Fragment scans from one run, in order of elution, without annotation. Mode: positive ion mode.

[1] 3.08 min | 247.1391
131.059 <0.22>,
132.068 <0.73>,
133.071 <0.15>,
145.076 <0.52>,
146.081 <0.12>,
158.083 <0.15>,
159.096 <0.07>,
172.099 <0.13>,
187.125 <0.16>,
201.140 <0.85>,
202.145 <0.11>,
203.147 <0.07>,
229.134 <1.00>,
230.139 <0.21>

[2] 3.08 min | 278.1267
48.036 <0.05>,
97.902 <0.05>,
132.062 <0.05>,
133.074 <0.08>,
136.914 <0.06>,
159.092 <0.06>,
172.977 <0.06>,
173.097 <0.08>,
178.043 <0.12>,
200.123 <0.05>,
219.085 <0.05>,
233.100 <1.00>,
234.105 <0.12>,
235.099 <0.10>

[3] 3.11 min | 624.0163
331.947 <0.02>,
413.979 <0.03>,
455.994 <0.04>,
475.995 <0.04>,
477.991 <0.05>,
540.005 <0.11>,
558.014 <0.03>,
622.029 <1.00>

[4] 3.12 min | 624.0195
331.953 <0.04>,
393.971 <0.06>,
413.974 <0.03>,
415.975 <0.02>,
457.981 <0.02>,
475.992 <0.03>,
477.987 <0.06>,
540.004 <0.16>,
541.008 <0.02>,
558.020 <0.04>,
622.030 <1.00>

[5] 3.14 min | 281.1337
210.105 <0.08>,
221.085 <0.19>,
234.104 <0.09>,
235.098 <0.34>,
236.107 <1.00>,
237.110 <0.20>,
247.107 <0.10>,
248.103 <0.18>,
251.130 <0.37>,
252.136 <0.12>,
262.123 <0.14>,
263.127 <0.13>,
264.131 <0.09>,
266.117 <0.12>

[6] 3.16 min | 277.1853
109.104 <0.07>,
131.063 <0.21>,
132.069 <0.52>,
133.074 <0.12>,
145.074 <0.17>,
148.083 <0.22>,
171.092 <0.20>,
172.103 <0.09>,
172.875 <0.07>,
205.073 <0.08>,
241.170 <0.23>,
242.170 <0.10>,
259.182 <1.00>,
260.187 <0.19>

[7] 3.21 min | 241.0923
87.941 <0.03>,
98.973 <0.10>,
169.076 <0.30>,
169.104 <0.04>,
170.083 <0.04>,
171.089 <0.04>,
181.078 <0.04>,
197.069 <0.06>,
198.079 <0.34>,
198.116 <0.05>,
199.084 <0.08>,
226.075 <1.00>,
227.076 <0.14>,
229.116 <0.03>

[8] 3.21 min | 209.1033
91.051 <0.07>,
131.062 <0.15>,
140.052 <0.07>,
157.074 <0.19>,
167.061 <0.47>,
168.069 <0.17>,
170.072 <0.08>,
182.074 <0.07>,
183.079 <0.30>,
184.087 <1.00>,
185.074 <0.14>,
193.063 <0.10>,
194.072 <0.56>,
195.080 <0.42>

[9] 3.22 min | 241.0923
98.974 <0.11>,
157.077 <0.04>,
166.101 <0.05>,
169.075 <0.36>,
170.082 <0.09>,
177.121 <0.04>,
181.077 <0.04>,
195.022 <0.04>,
197.074 <0.12>,
198.080 <0.31>,
199.089 <0.06>,
226.075 <1.00>,
227.076 <0.17>,
228.085 <0.06>

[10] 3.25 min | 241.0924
98.976 <0.18>,
132.070 <0.12>,
169.076 <0.27>,
170.084 <0.11>,
185.118 <0.10>,
195.094 <0.15>,
197.069 <0.14>,
198.080 <0.24>,
199.087 <0.12>,
210.113 <0.11>,
219.108 <0.10>,
223.098 <0.10>,
226.075 <1.00>,
227.081 <0.23>

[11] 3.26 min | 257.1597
98.975 <0.09>,
119.060 <0.07>,
131.060 <1.00>,
132.068 <0.81>,
133.075 <0.23>,
145.076 <0.19>,
159.094 <0.13>,
171.090 <0.13>,
187.124 <0.92>,
188.128 <0.13>,
197.106 <0.12>,
199.124 <0.31>,
215.157 <0.14>,
239.155 <0.13>

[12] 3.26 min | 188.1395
78.062 <0.07>,
105.071 <0.08>,
118.057 <0.07>,
119.058 <0.11>,
131.063 <0.17>,
132.068 <1.00>,
133.076 <0.12>,
145.077 <0.43>,
146.090 <0.13>,
147.105 <0.09>,
148.109 <0.10>,
160.114 <0.81>,
172.116 <0.14>,
186.130 <0.20>

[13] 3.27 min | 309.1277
64.957 <0.06>,
211.100 <0.15>,
221.085 <0.12>,
222.088 <0.09>,
235.098 <0.22>,
236.106 <1.00>,
237.107 <0.17>,
247.111 <0.06>,
248.113 <0.09>,
249.103 <0.07>,
263.124 <0.07>,
291.122 <0.20>,
294.104 <0.13>,
294.132 <0.06>

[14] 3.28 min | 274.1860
131.061 <0.08>,
132.068 <0.26>,
133.073 <0.04>,
145.075 <0.16>,
159.091 <0.03>,
171.090 <0.03>,
172.097 <0.03>,
173.108 <0.04>,
229.171 <0.34>,
230.174 <0.05>,
256.181 <0.03>,
257.166 <1.00>,
258.169 <0.16>,
259.174 <0.02>

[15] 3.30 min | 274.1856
131.060 <0.11>,
132.068 <0.33>,
133.072 <0.06>,
142.983 <0.05>,
145.076 <0.25>,
155.003 <0.05>,
171.097 <0.08>,
173.110 <0.06>,
229.171 <0.28>,
230.173 <0.10>,
255.147 <0.06>,
257.166 <1.00>,
258.169 <0.32>,
259.170 <0.05>

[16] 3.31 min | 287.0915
133.071 <0.17>,
147.083 <0.09>,
172.094 <0.09>,
188.043 <0.09>,
189.048 <0.09>,
192.053 <0.11>,
201.100 <0.08>,
215.066 <0.09>,
223.091 <0.09>,
236.159 <0.10>,
242.063 <1.00>,
243.071 <0.13>,
244.062 <0.14>,
250.233 <0.08>

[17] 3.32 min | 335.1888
132.068 <0.17>,
146.088 <0.15>,
167.060 <0.14>,
215.154 <0.51>,
234.103 <0.13>,
238.103 <0.12>,
243.151 <1.00>,
261.187 <0.12>,
267.001 <0.11>,
297.193 <0.14>,
298.193 <0.13>,
317.188 <0.25>,
318.206 <0.14>,
333.214 <0.17>

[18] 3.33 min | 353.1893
92.092 <0.09>,
125.098 <0.14>,
131.058 <0.07>,
161.100 <0.08>,
186.989 <0.08>,
187.065 <0.07>,
200.928 <0.07>,
211.099 <1.00>,
212.103 <0.29>,
229.131 <0.07>,
236.108 <0.08>,
249.171 <0.08>,
251.129 <0.08>,
351.170 <0.07>

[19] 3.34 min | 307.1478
132.062 <0.43>,
143.066 <0.26>,
221.090 <0.26>,
235.099 <0.79>,
236.103 <0.36>,
243.189 <0.32>,
248.110 <0.54>,
249.112 <0.26>,
275.140 <0.25>,
289.147 <1.00>,
290.135 <0.50>,
291.135 <0.25>,
305.144 <0.35>,
305.177 <0.52>

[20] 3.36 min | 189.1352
119.061 <0.08>,
131.061 <0.21>,
132.069 <1.00>,
133.071 <0.10>,
145.076 <0.15>,
146.082 <0.04>

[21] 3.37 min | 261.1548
98.974 <0.02>,
131.059 <0.07>,
132.068 <0.39>,
133.075 <0.04>,
145.076 <0.17>,
146.083 <0.03>,
159.093 <0.04>,
171.092 <0.03>,
172.101 <0.03>,
201.140 <0.03>,
215.155 <0.50>,
216.158 <0.05>,
243.150 <1.00>,
244.153 <0.16>

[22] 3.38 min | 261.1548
131.060 <0.13>,
132.069 <0.43>,
133.073 <0.06>,
145.076 <0.15>,
146.082 <0.05>,
158.083 <0.03>,
159.091 <0.03>,
171.093 <0.03>,
172.096 <0.03>,
173.107 <0.03>,
215.155 <0.50>,
216.156 <0.06>,
243.151 <1.00>,
244.153 <0.14>

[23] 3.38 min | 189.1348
58.032 <0.03>,
67.018 <0.03>,
114.945 <0.03>,
119.059 <0.05>,
119.083 <0.03>,
120.057 <0.03>,
131.061 <0.14>,
132.068 <1.00>,
132.123 <0.07>,
133.073 <0.13>,
133.857 <0.04>,
145.075 <0.09>,
146.082 <0.14>,
159.087 <0.03>

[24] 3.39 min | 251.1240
185.952 <0.04>,
195.095 <0.06>,
210.100 <0.05>,
220.080 <0.04>,
221.084 <0.24>,
221.117 <0.04>,
222.079 <0.06>,
223.088 <0.05>,
234.107 <0.05>,
235.100 <0.33>,
236.105 <1.00>,
237.108 <0.10>,
238.120 <0.04>,
249.202 <0.05>

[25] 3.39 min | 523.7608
110.071 <1.00>,
217.132 <0.30>,
243.149 <0.20>,
255.115 <0.66>,
263.141 <1.00>,
264.144 <0.47>,
280.156 <0.20>,
343.210 <0.30>,
354.175 <0.24>,
364.191 <0.23>,
370.215 <0.39>,
372.206 <0.22>,
392.710 <0.27>,
506.266 <0.30>

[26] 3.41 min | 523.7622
110.072 <0.36>,
112.086 <0.27>,
136.077 <0.25>,
237.092 <0.22>,
255.111 <0.40>,
263.138 <1.00>,
264.139 <0.28>,
265.147 <0.24>,
272.136 <0.26>,
326.187 <0.22>,
343.214 <0.28>,
371.202 <0.21>,
392.713 <0.32>,
506.273 <0.45>

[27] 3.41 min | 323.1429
211.100 <0.08>,
221.081 <0.20>,
234.086 <0.09>,
235.101 <0.59>,
236.106 <1.00>,
237.108 <0.20>,
248.109 <0.12>,
250.123 <0.38>,
251.163 <0.08>,
294.111 <0.20>,
303.163 <0.09>,
308.131 <0.13>,
309.130 <0.10>,
321.168 <0.25>

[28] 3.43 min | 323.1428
161.014 <0.10>,
190.955 <0.10>,
200.117 <0.19>,
211.095 <0.15>,
211.210 <0.11>,
221.075 <0.21>,
235.098 <0.49>,
236.106 <1.00>,
248.110 <0.18>,
250.123 <0.28>,
261.124 <0.10>,
294.114 <0.18>,
305.142 <0.12>,
308.124 <0.18>

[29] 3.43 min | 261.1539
74.990 <0.12>,
98.973 <0.17>,
131.058 <0.30>,
132.067 <0.43>,
133.074 <0.33>,
157.085 <0.14>,
159.000 <0.12>,
161.072 <0.13>,
173.109 <0.18>,
201.139 <0.18>,
215.156 <0.12>,
243.151 <1.00>,
243.187 <0.30>,
245.085 <0.71>

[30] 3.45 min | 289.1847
131.057 <0.15>,
132.068 <0.45>,
142.954 <0.11>,
145.079 <0.27>,
187.122 <0.14>,
210.136 <0.12>,
215.156 <0.12>,
219.117 <0.13>,
242.065 <0.14>,
255.166 <0.16>,
271.181 <1.00>,
272.183 <0.36>,
273.198 <0.37>,
287.089 <0.14>

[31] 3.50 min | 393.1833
95.054 <0.05>,
97.058 <0.05>,
108.110 <0.05>,
125.064 <0.06>,
137.095 <0.08>,
147.077 <0.06>,
165.090 <0.12>,
183.104 <0.11>,
211.098 <1.00>,
212.099 <0.17>,
236.106 <0.12>,
238.117 <0.05>,
246.932 <0.05>,
365.193 <0.05>

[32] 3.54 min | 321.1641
235.103 <0.05>,
236.106 <0.06>,
247.095 <0.06>,
248.107 <0.25>,
249.112 <0.09>,
250.092 <0.06>,
251.097 <0.06>,
274.133 <0.05>,
275.134 <0.04>,
283.183 <0.05>,
291.161 <1.00>,
292.159 <0.18>,
293.171 <0.05>,
303.161 <0.24>

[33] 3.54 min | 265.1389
49.932 <0.05>,
155.072 <0.06>,
195.081 <0.06>,
204.251 <0.06>,
210.104 <0.07>,
221.085 <0.28>,
222.088 <0.10>,
235.100 <0.43>,
236.106 <1.00>,
237.111 <0.27>,
238.112 <0.06>,
250.121 <0.19>,
252.124 <0.06>,
263.094 <0.08>

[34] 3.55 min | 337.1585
176.083 <0.16>,
195.925 <0.15>,
221.084 <0.18>,
233.170 <0.12>,
235.097 <0.44>,
236.107 <1.00>,
237.108 <0.23>,
247.100 <0.13>,
248.110 <0.17>,
276.129 <0.13>,
301.072 <0.13>,
304.130 <0.13>,
318.146 <0.16>,
322.151 <0.22>

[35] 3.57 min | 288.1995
131.059 <0.04>,
132.069 <0.14>,
145.077 <0.08>,
243.186 <0.22>,
244.189 <0.05>,
270.198 <0.03>,
271.182 <1.00>,
272.184 <0.16>,
273.195 <0.02>

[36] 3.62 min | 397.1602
211.098 <0.18>,
263.127 <0.18>,
277.146 <0.31>,
291.164 <0.28>,
292.167 <1.00>,
293.174 <0.39>,
302.142 <0.17>,
303.158 <0.16>,
306.102 <0.19>,
308.116 <0.22>,
334.121 <0.33>,
351.128 <0.17>,
379.164 <0.57>,
395.158 <0.16>

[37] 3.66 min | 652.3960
131.072 <0.06>,
133.085 <0.18>,
177.113 <0.09>,
178.115 <0.06>,
274.938 <0.06>,
337.102 <0.06>,
409.090 <0.06>,
420.915 <0.06>,
476.829 <0.06>,
514.335 <0.07>,
539.987 <0.10>,
572.329 <0.06>,
622.029 <1.00>,
623.026 <0.11>

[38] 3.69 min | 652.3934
133.083 <0.11>,
177.113 <0.21>,
236.923 <0.13>,
311.197 <0.10>,
327.931 <0.10>,
379.838 <0.10>,
392.242 <0.11>,
457.778 <0.11>,
536.883 <0.11>,
540.016 <0.19>,
597.791 <0.12>,
622.028 <1.00>,
623.026 <0.20>,
635.404 <0.13>

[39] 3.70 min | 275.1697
119.065 <0.05>,
131.061 <0.20>,
132.068 <0.60>,
133.074 <0.07>,
145.078 <0.07>,
146.084 <0.07>,
158.084 <0.05>,
159.094 <0.06>,
172.103 <0.05>,
173.106 <0.07>,
229.171 <0.32>,
230.169 <0.05>,
257.165 <1.00>,
258.170 <0.14>

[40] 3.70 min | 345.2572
91.949 <0.08>,
131.060 <0.11>,
132.064 <0.08>,
133.076 <1.00>,
134.081 <0.16>,
161.138 <0.08>,
191.156 <0.10>,
196.171 <0.30>,
197.096 <0.07>,
197.171 <0.08>,
213.168 <0.07>,
213.198 <0.17>,
213.220 <0.08>,
345.260 <0.11>

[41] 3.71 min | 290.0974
132.068 <0.12>,
133.065 <0.23>,
133.083 <0.14>,
133.104 <0.13>,
146.084 <0.15>,
226.141 <0.15>,
244.926 <0.15>,
245.084 <1.00>,
246.090 <0.50>,
247.098 <0.27>,
248.149 <0.14>,
273.083 <0.84>,
274.077 <0.18>,
288.206 <0.14>

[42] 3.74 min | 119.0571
92.055 <0.10>,
119.060 <1.00>

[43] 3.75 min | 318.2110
121.014 <0.17>,
132.066 <0.24>,
132.087 <0.17>,
145.078 <0.37>,
200.125 <0.18>,
255.182 <0.20>,
262.106 <0.30>,
263.119 <0.67>,
264.118 <0.22>,
276.129 <0.23>,
283.180 <1.00>,
284.184 <0.41>,
300.205 <0.42>,
301.207 <0.34>

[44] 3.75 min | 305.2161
113.062 <0.14>,
132.068 <0.34>,
132.086 <0.19>,
144.071 <0.16>,
145.076 <0.18>,
155.067 <0.18>,
171.088 <0.29>,
201.106 <0.15>,
264.105 <0.38>,
269.203 <0.24>,
285.195 <0.25>,
286.196 <0.15>,
287.212 <1.00>,
288.220 <0.17>

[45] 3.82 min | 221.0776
105.069 <0.22>,
117.044 <0.20>,
121.068 <0.20>,
145.054 <0.21>,
164.108 <0.18>,
167.061 <0.77>,
169.053 <0.19>,
171.065 <0.22>,
181.226 <0.20>,
185.074 <0.21>,
194.070 <1.00>,
195.087 <0.20>,
204.055 <0.65>,
219.117 <0.20>

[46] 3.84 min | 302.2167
131.061 <0.05>,
132.068 <0.09>,
145.076 <0.08>,
257.204 <0.20>,
258.207 <0.05>,
284.208 <0.03>,
285.198 <1.00>,
286.202 <0.19>,
287.202 <0.03>

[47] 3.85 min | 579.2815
133.083 <0.19>,
242.951 <0.19>,
247.099 <0.21>,
250.942 <0.20>,
278.953 <0.20>,
291.162 <1.00>,
292.161 <0.31>,
394.906 <0.20>,
453.822 <0.19>,
453.869 <0.19>,
519.220 <0.20>,
536.228 <0.39>,
541.737 <0.25>,
562.264 <0.30>

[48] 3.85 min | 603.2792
211.982 <0.10>,
285.200 <0.14>,
291.161 <0.18>,
302.225 <1.00>,
302.266 <0.10>,
303.231 <0.60>,
313.142 <0.39>,
314.144 <0.11>,
314.214 <0.10>,
335.960 <0.10>,
362.973 <0.10>,
421.822 <0.11>,
422.958 <0.11>,
460.834 <0.11>

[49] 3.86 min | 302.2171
131.061 <0.04>,
132.068 <0.11>,
133.073 <0.02>,
145.076 <0.09>,
257.203 <0.22>,
258.206 <0.05>,
284.212 <0.02>,
285.198 <1.00>,
286.201 <0.20>,
287.206 <0.02>

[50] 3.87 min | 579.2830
291.164 <0.81>,
292.162 <0.42>,
302.224 <1.00>,
303.221 <0.29>,
304.145 <0.25>,
304.223 <0.46>,
369.836 <0.25>,
440.157 <0.27>,
493.168 <0.26>,
535.231 <0.32>,
536.233 <0.28>,
562.264 <0.28>,
563.251 <0.30>,
576.725 <0.25>

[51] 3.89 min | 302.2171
131.060 <0.02>,
132.068 <0.15>,
145.077 <0.08>,
146.081 <0.03>,
159.086 <0.03>,
172.097 <0.03>,
173.109 <0.03>,
255.197 <0.02>,
257.201 <0.28>,
258.207 <0.04>,
283.181 <0.04>,
284.214 <0.03>,
285.197 <1.00>,
286.202 <0.15>

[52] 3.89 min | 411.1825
131.059 <1.00>,
157.142 <0.54>,
201.129 <0.67>,
227.098 <0.59>,
236.113 <0.66>,
256.930 <0.59>,
302.904 <0.48>,
338.136 <0.55>,
352.113 <0.52>,
366.174 <0.48>,
368.159 <0.50>,
369.145 <0.52>,
393.187 <0.83>,
394.171 <0.49>

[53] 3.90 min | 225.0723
67.911 <0.03>,
102.031 <0.04>,
130.041 <0.03>,
147.926 <0.03>,
153.044 <0.89>,
154.048 <0.11>,
155.059 <0.03>,
180.056 <1.00>,
181.060 <0.05>,
184.109 <0.03>,
197.096 <0.03>,
198.067 <0.78>,
199.065 <0.03>,
208.051 <0.05>

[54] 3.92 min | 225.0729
120.052 <0.04>,
130.038 <0.13>,
148.073 <0.04>,
153.045 <0.95>,
154.050 <0.06>,
170.842 <0.04>,
180.056 <1.00>,
181.057 <0.14>,
184.110 <0.04>,
198.066 <0.93>,
199.070 <0.17>,
199.097 <0.04>,
200.076 <0.06>,
208.050 <0.06>

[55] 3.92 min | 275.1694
131.060 <0.18>,
132.067 <0.44>,
145.076 <0.17>,
146.085 <0.18>,
185.107 <0.12>,
197.113 <0.13>,
213.150 <0.12>,
215.153 <0.49>,
215.190 <0.12>,
229.137 <0.14>,
243.150 <1.00>,
245.163 <0.17>,
259.183 <0.17>,
273.195 <0.17>

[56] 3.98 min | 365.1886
119.060 <0.12>,
221.088 <0.15>,
234.088 <0.13>,
235.100 <0.46>,
236.105 <1.00>,
237.102 <0.16>,
238.112 <0.18>,
251.105 <0.13>,
264.135 <0.26>,
299.154 <0.16>,
305.189 <0.13>,
322.130 <0.26>,
324.104 <0.13>,
350.171 <0.35>

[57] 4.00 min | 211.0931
118.063 <0.18>,
140.048 <0.18>,
143.056 <0.18>,
144.065 <0.19>,
156.067 <0.39>,
157.079 <0.31>,
167.059 <0.56>,
168.060 <0.17>,
171.083 <0.18>,
183.083 <0.24>,
184.089 <0.71>,
187.966 <0.19>,
194.074 <1.00>,
195.076 <0.54>

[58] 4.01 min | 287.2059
131.061 <0.08>,
132.069 <0.29>,
145.077 <0.36>,
146.083 <0.11>,
159.091 <0.11>,
173.113 <0.11>,
195.069 <0.07>,
229.172 <0.09>,
243.156 <0.07>,
243.186 <0.27>,
247.126 <0.09>,
248.110 <0.12>,
271.181 <1.00>,
272.188 <0.13>

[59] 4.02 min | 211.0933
49.069 <0.19>,
53.953 <0.21>,
59.955 <0.19>,
121.963 <0.20>,
144.066 <0.16>,
151.109 <0.17>,
167.058 <0.42>,
168.069 <0.17>,
170.073 <0.16>,
183.081 <0.52>,
184.087 <0.95>,
194.071 <1.00>,
195.076 <0.60>,
196.085 <0.16>

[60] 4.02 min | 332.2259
132.068 <0.16>,
133.074 <0.13>,
146.082 <0.07>,
157.076 <0.07>,
159.083 <0.08>,
172.100 <0.10>,
185.104 <0.08>,
199.124 <0.08>,
269.199 <0.26>,
297.197 <1.00>,
298.201 <0.34>,
299.197 <0.11>,
314.223 <0.79>,
315.219 <0.19>

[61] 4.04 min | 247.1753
92.046 <0.05>,
131.062 <0.28>,
132.069 <0.69>,
133.074 <0.13>,
145.075 <0.26>,
157.077 <0.06>,
158.087 <0.13>,
159.095 <0.05>,
171.096 <0.09>,
172.096 <0.05>,
173.106 <0.09>,
229.171 <1.00>,
230.175 <0.21>,
245.171 <0.06>

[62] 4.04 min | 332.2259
131.060 <0.07>,
132.068 <0.11>,
133.076 <0.09>,
145.079 <0.05>,
158.085 <0.10>,
159.094 <0.06>,
199.123 <0.07>,
269.202 <0.11>,
287.212 <0.08>,
297.198 <1.00>,
298.200 <0.17>,
299.203 <0.08>,
314.223 <0.71>,
315.216 <0.15>

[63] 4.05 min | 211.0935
117.934 <0.29>,
129.044 <0.20>,
141.050 <0.23>,
145.078 <0.22>,
157.074 <0.29>,
167.059 <0.48>,
168.070 <0.32>,
170.076 <0.22>,
182.071 <0.31>,
183.080 <0.26>,
184.086 <0.77>,
185.090 <0.25>,
194.073 <1.00>,
195.075 <0.49>

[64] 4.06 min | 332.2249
131.061 <0.19>,
132.066 <0.35>,
133.077 <0.36>,
145.073 <0.32>,
148.065 <0.24>,
173.074 <0.18>,
269.205 <0.18>,
287.210 <0.23>,
297.197 <1.00>,
298.201 <0.46>,
299.212 <0.18>,
314.222 <0.81>,
315.207 <0.83>,
316.211 <0.30>

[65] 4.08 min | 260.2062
65.042 <0.06>,
98.969 <0.11>,
124.069 <0.09>,
128.140 <0.09>,
131.056 <0.08>,
132.066 <0.07>,
133.076 <1.00>,
134.074 <0.08>,
153.129 <0.07>,
169.066 <0.06>,
198.116 <0.07>,
204.180 <0.07>,
223.128 <0.08>,
229.170 <0.08>

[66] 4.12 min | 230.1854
106.060 <0.26>,
119.081 <0.23>,
132.067 <0.53>,
132.962 <0.25>,
133.067 <0.40>,
142.128 <0.22>,
145.076 <0.34>,
154.859 <0.23>,
157.082 <0.24>,
160.112 <0.25>,
186.128 <0.50>,
200.144 <0.84>,
201.148 <1.00>,
202.168 <0.30>

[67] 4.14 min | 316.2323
132.068 <0.09>,
145.076 <0.07>,
271.218 <0.22>,
272.222 <0.04>,
298.228 <0.02>,
299.214 <1.00>,
300.216 <0.17>

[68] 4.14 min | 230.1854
86.907 <0.27>,
98.975 <0.29>,
130.960 <0.25>,
132.957 <0.34>,
133.077 <0.39>,
177.791 <0.32>,
183.918 <0.25>,
184.107 <0.26>,
187.141 <0.32>,
198.130 <0.26>,
200.145 <1.00>,
201.146 <0.58>,
202.148 <0.37>,
215.158 <0.32>

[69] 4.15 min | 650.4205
133.084 <0.13>,
134.085 <0.07>,
169.952 <0.07>,
175.092 <0.08>,
177.119 <0.08>,
193.038 <0.07>,
338.231 <0.11>,
339.212 <0.08>,
378.167 <0.08>,
529.079 <0.08>,
622.026 <1.00>,
622.126 <0.07>,
623.019 <0.21>,
634.382 <0.08>

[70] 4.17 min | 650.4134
289.946 <0.07>,
291.978 <0.07>,
331.944 <0.11>,
350.891 <0.07>,
376.941 <0.07>,
399.884 <0.07>,
429.884 <0.07>,
473.950 <0.07>,
478.004 <0.07>,
507.530 <0.08>,
539.992 <0.09>,
589.844 <0.07>,
622.026 <1.00>,
623.026 <0.40>

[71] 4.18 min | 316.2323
131.061 <0.03>,
132.068 <0.08>,
145.076 <0.06>,
271.218 <0.24>,
272.221 <0.04>,
297.197 <0.06>,
298.228 <0.02>,
299.214 <1.00>,
300.217 <0.18>,
301.219 <0.04>

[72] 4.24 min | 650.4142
89.062 <0.07>,
103.076 <0.20>,
147.103 <0.18>,
177.132 <0.08>,
282.752 <0.07>,
304.974 <0.07>,
395.950 <0.08>,
450.807 <0.07>,
487.260 <0.07>,
493.323 <0.07>,
540.007 <0.07>,
540.058 <0.07>,
622.029 <1.00>,
623.027 <0.11>

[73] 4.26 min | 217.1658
93.983 <0.04>,
128.898 <0.03>,
129.936 <0.03>,
131.061 <0.18>,
132.068 <1.00>,
133.072 <0.15>,
144.901 <0.03>,
145.077 <0.46>,
146.082 <0.18>,
147.093 <0.03>,
157.077 <0.04>,
159.088 <0.04>,
191.129 <0.03>,
215.155 <0.11>

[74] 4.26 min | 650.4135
103.072 <0.18>,
147.008 <0.09>,
147.097 <0.15>,
191.137 <0.10>,
264.990 <0.11>,
337.091 <0.11>,
341.230 <0.09>,
353.018 <0.11>,
373.978 <0.12>,
467.066 <0.11>,
540.004 <0.15>,
558.015 <0.10>,
622.027 <1.00>,
623.031 <0.25>

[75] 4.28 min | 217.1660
119.059 <0.07>,
131.060 <0.19>,
132.068 <1.00>,
133.073 <0.11>,
145.076 <0.45>,
146.082 <0.07>,
147.090 <0.04>,
159.092 <0.04>

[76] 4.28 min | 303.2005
119.058 <0.05>,
131.063 <0.08>,
132.068 <0.17>,
145.077 <0.12>,
159.092 <0.09>,
173.109 <0.06>,
174.080 <0.03>,
187.126 <0.04>,
257.203 <0.24>,
258.202 <0.06>,
283.157 <0.04>,
285.197 <1.00>,
286.200 <0.25>,
287.210 <0.04>

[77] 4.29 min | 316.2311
145.077 <0.25>,
147.059 <0.15>,
187.109 <0.15>,
240.120 <0.13>,
251.086 <0.13>,
264.063 <0.14>,
271.102 <0.14>,
271.227 <0.18>,
297.203 <0.16>,
298.226 <0.13>,
299.213 <1.00>,
300.215 <0.40>,
314.006 <0.14>,
314.105 <0.37>

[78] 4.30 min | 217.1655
80.069 <0.03>,
92.989 <0.03>,
98.976 <0.03>,
117.847 <0.03>,
119.060 <0.13>,
131.060 <0.32>,
132.068 <1.00>,
133.069 <0.03>,
134.085 <0.03>,
143.018 <0.03>,
145.076 <0.37>,
146.083 <0.08>,
158.080 <0.03>,
160.098 <0.03>

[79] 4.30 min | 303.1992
132.069 <0.20>,
133.074 <0.11>,
145.077 <0.14>,
146.079 <0.05>,
159.090 <0.05>,
173.107 <0.08>,
186.109 <0.05>,
248.109 <0.05>,
250.086 <0.06>,
257.201 <0.26>,
258.206 <0.16>,
285.077 <0.05>,
285.196 <1.00>,
286.201 <0.47>

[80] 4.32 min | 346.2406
131.055 <0.12>,
132.070 <0.13>,
145.076 <0.12>,
158.086 <0.11>,
172.103 <0.10>,
184.895 <0.09>,
269.267 <0.10>,
283.217 <0.29>,
311.211 <1.00>,
312.218 <0.23>,
313.223 <0.09>,
319.111 <0.09>,
328.239 <0.55>,
329.240 <0.34>

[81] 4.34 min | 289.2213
131.060 <0.15>,
132.068 <0.37>,
133.072 <0.18>,
145.076 <0.63>,
146.076 <0.10>,
187.124 <0.13>,
233.097 <0.12>,
235.100 <0.20>,
247.099 <0.26>,
248.106 <1.00>,
249.109 <0.11>,
271.217 <0.95>,
272.226 <0.34>,
274.133 <0.10>

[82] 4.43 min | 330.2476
129.089 <0.07>,
132.070 <0.08>,
133.058 <0.07>,
145.073 <0.14>,
145.100 <0.07>,
148.089 <0.07>,
238.140 <0.06>,
258.098 <0.09>,
285.229 <0.20>,
286.240 <0.12>,
312.245 <0.07>,
313.228 <1.00>,
314.228 <0.19>,
315.235 <0.07>

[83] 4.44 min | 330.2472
69.019 <0.06>,
132.067 <0.15>,
133.076 <0.06>,
149.065 <0.10>,
183.005 <0.06>,
199.117 <0.08>,
203.136 <0.08>,
285.236 <0.20>,
286.238 <0.10>,
291.078 <0.06>,
304.370 <0.06>,
312.247 <0.11>,
313.229 <1.00>,
314.230 <0.22>

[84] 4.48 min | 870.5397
103.076 <0.14>,
127.107 <0.08>,
147.103 <0.19>,
191.129 <0.14>,
233.158 <0.08>,
233.191 <1.00>,
234.194 <0.09>,
441.282 <0.08>,
535.948 <0.07>,
602.464 <0.07>,
622.026 <0.12>,
681.142 <0.09>,
741.776 <0.10>,
853.548 <0.07>

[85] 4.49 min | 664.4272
103.075 <0.10>,
133.083 <0.10>,
262.983 <0.12>,
302.863 <0.11>,
384.862 <0.11>,
406.854 <0.11>,
481.893 <0.11>,
532.758 <0.10>,
540.012 <0.15>,
540.258 <0.11>,
558.017 <0.11>,
622.027 <1.00>,
622.111 <0.11>,
623.027 <0.11>

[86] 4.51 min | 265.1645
97.943 <0.06>,
97.959 <0.07>,
131.062 <0.25>,
132.068 <1.00>,
133.067 <0.11>,
133.101 <0.15>,
133.117 <0.07>,
134.104 <0.06>,
221.103 <0.07>,
222.109 <0.06>,
223.122 <0.23>,
232.127 <0.06>,
249.141 <0.16>,
263.103 <0.07>

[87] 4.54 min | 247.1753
93.883 <0.08>,
131.061 <0.23>,
132.067 <0.49>,
145.075 <0.18>,
146.079 <0.12>,
147.061 <0.08>,
157.072 <0.07>,
158.084 <0.10>,
161.083 <0.07>,
172.098 <0.08>,
201.139 <0.07>,
229.170 <1.00>,
230.175 <0.11>,
247.179 <0.08>

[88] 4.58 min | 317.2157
132.069 <0.27>,
133.069 <0.07>,
145.078 <0.12>,
146.083 <0.04>,
158.091 <0.04>,
159.091 <0.06>,
171.115 <0.04>,
201.142 <0.04>,
257.210 <0.05>,
271.215 <0.38>,
272.220 <0.08>,
299.214 <1.00>,
300.217 <0.30>,
301.223 <0.05>

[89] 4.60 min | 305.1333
249.076 <0.15>,
250.086 <1.00>,
251.093 <0.42>,
252.093 <0.06>,
262.089 <0.07>,
263.094 <0.46>,
263.126 <0.09>,
264.101 <0.31>,
276.102 <0.12>,
277.110 <0.31>,
277.146 <0.10>,
278.111 <0.07>,
288.134 <0.06>,
290.119 <0.10>

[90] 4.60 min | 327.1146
138.066 <0.24>,
148.066 <0.25>,
160.105 <0.23>,
202.117 <0.25>,
213.153 <0.33>,
245.749 <0.25>,
272.951 <0.25>,
273.967 <0.52>,
278.913 <0.25>,
284.067 <1.00>,
285.071 <0.27>,
302.074 <0.27>,
308.124 <0.24>,
311.235 <0.28>

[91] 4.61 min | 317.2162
145.074 <0.28>,
173.113 <0.15>,
180.961 <0.14>,
213.145 <0.14>,
271.218 <0.67>,
272.217 <0.16>,
273.213 <0.22>,
289.773 <0.16>,
299.164 <0.18>,
299.213 <1.00>,
299.254 <0.19>,
300.221 <0.19>,
300.262 <0.13>,
301.231 <0.13>

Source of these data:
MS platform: impact
Study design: Marine sea surface water and sea spray aerosol samples were collected over a period of weeks in a mesocosm-type study (CAICE). Surface water was extracted on C18 or carbon (CARB) solid-phase filters and compared with aerosol samples by LC-MS.
Sample: method: injection 20 uL; extract: C18 solid-phase filter; material: sea surface water
Title: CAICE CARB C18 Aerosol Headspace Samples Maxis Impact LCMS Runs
